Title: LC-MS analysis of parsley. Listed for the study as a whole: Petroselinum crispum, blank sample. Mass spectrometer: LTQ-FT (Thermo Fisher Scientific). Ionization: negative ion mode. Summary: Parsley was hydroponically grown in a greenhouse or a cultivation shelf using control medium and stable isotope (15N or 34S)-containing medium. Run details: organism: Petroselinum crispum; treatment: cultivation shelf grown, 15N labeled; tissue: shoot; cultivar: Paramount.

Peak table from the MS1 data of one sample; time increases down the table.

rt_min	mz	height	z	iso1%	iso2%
40.92	643.224	4.3e4	1	27	-
40.92	455.213	3.0e4	1	25	-
40.92	561.219	2.9e4	-	-	-
40.95	607.261	8.0e4	1	26	-
40.95	463.219	3.6e4	1	25	-
40.95	375.166	3.3e4	-	-	-
40.95	581.188	3.0e4	1	29	-
40.95	841.205	2.7e4	1	36	-
40.95	587.256	2.1e4	-	-	-
40.98	453.234	1.1e5	1	18	-
41.02	461.203	6.8e4	1	18	-
41.02	799.303	3.8e4	1	30	24
41.02	525.219	2.4e4	-	-	-
41.02	573.204	2.3e4	-	-	-
41.02	769.350	2.2e4	1	30	-
41.05	511.146	5.5e4	1	26	-
41.05	631.188	3.0e4	1	25	-
41.09	951.334	4.2e4	1	46	-
41.09	777.282	4.0e4	1	37	-
41.09	761.266	3.0e4	1	46	-
41.09	513.161	2.8e4	1	34	-
41.09	473.130	2.2e4	-	-	-
41.12	853.299	4.2e4	1	35	-
41.12	469.135	3.2e4	-	-	-
41.12	811.287	2.7e4	1	41	-
41.12	857.309	2.1e4	1	35	-
41.15	337.093	9.4e4	1	18	-
41.15	683.255	7.6e4	1	32	-
41.15	345.155	5.6e4	1	15	-
41.15	369.119	5.5e4	-	-	-
41.15	717.261	3.0e4	1	30	-
41.15	833.366	3.0e4	1	43	-
41.15	879.407	2.5e4	1	41	-
41.15	759.272	2.4e4	1	45	-
41.19	413.109	9.1e4	1	19	-
41.19	629.209	8.5e4	1	24	8
41.22	393.176	1.0e5	1	19	-
41.22	377.182	8.4e4	1	16	-
41.25	505.148	4.7e4	1	26	-
41.25	765.282	3.1e4	1	39	-
